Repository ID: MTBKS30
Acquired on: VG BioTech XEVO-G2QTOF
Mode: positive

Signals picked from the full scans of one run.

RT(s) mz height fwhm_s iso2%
532 213.189 1.5e2 1 -
532 160.094 1.9e2 3 -
532 157.998 1.6e2 2 -
532 163.042 1.6e2 2 -
532 185.986 1.4e2 2 -
532 141.979 1.6e2 2 -
532 277.211 1.2e2 2 -
533 188.956 1.3e2 5 -
533 165.982 1.2e2 2 -
533 110.021 2.0e2 5 -
533 113.020 1.5e2 4 -
534 251.141 2.9e2 4 -
534 167.105 1.5e2 3 -
534 523.275 1.3e2 3 -
534 147.075 2.2e2 5 -
535 111.521 4.9e2 6 -
535 112.519 3.2e2 5 -
535 494.287 1.6e2 3 -
535 106.085 1.5e2 3 -
535 160.099 1.4e2 3 -
535 114.015 1.3e2 4 -
535 115.962 1.2e2 2 -
535 952.494 1.2e2 3 -
536 141.984 2.3e2 4 -
536 148.060 2.0e2 4 -
536 279.235 1.8e2 2 -
536 419.253 1.2e2 3 -
536 279.224 1.6e2 3 -
536 735.338 1.3e2 3 -
536 130.049 4.4e2 9 -
536 213.186 1.2e2 3 -
537 188.959 1.9e2 4 -
537 112.522 1.6e2 2 -
537 94.045 1.5e2 4 -
537 297.243 2.6e2 1 -
537 437.256 2.0e2 2 -
537 142.121 1.6e2 2 -
537 143.957 1.6e2 2 -
537 223.982 1.5e2 4 -
537 195.993 1.3e2 2 -
537 250.129 1.2e2 2 -
538 90.503 4.2e2 1 -
538 437.271 3.0e2 4 -
538 121.063 2.1e2 4 -
538 110.017 1.7e2 3 -
538 435.249 2.4e2 1 -
538 279.238 2.2e2 2 -
538 163.039 2.1e2 6 -
538 158.002 2.7e2 2 -
538 156.988 1.6e2 3 -
538 139.988 5.1e2 5 -
538 121.066 2.2e2 2 -
538 171.149 1.7e2 2 -
539 251.142 4.8e2 2 -
539 113.016 3.3e2 2 -
539 190.956 1.8e2 2 -
539 337.272 1.4e2 2 -
539 158.964 2.2e2 2 -
539 436.255 1.4e2 2 -
539 160.983 1.2e2 6 -
539 130.054 3.8e2 2 -
539 91.504 3.2e2 4 -
539 133.062 1.7e2 2 -
539 297.247 1.5e2 5 -
540 279.229 2.9e2 3 -
540 223.986 2.7e2 2 -
540 335.196 1.8e2 2 -
540 255.233 1.5e2 2 -
540 281.253 1.3e2 3 -
540 437.265 2.2e2 1 -
540 156.994 2.1e2 2 -
540 158.959 2.2e2 2 -
540 110.021 2.0e2 3 -
540 227.197 1.2e2 2 -
541 281.245 2.0e2 5 -
541 182.962 1.7e2 1 -
541 140.997 1.2e2 3 -
541 256.913 1.7e2 2 -
541 131.534 2.6e2 2 -
541 436.255 2.5e2 7 -
541 279.234 1.9e2 3 -
541 153.127 1.8e2 6 -
541 648.214 1.6e2 2 -
541 158.985 1.3e2 2 -
541 133.057 1.5e2 2 -
541 223.995 1.4e2 1 -
541 163.043 1.2e2 1 -
542 148.061 2.0e2 1 -
542 149.932 1.3e2 3 -
542 213.183 1.2e2 1 -
542 176.094 1.2e2 2 -
543 186.982 3.1e2 4 -
543 297.239 2.0e2 2 -
543 130.004 1.5e2 2 -
543 251.138 4.0e2 2 -
543 112.519 3.2e2 3 -
543 147.075 2.3e2 3 -
543 130.009 1.9e2 5 -
543 147.933 1.7e2 4 -
543 101.069 1.2e2 4 -
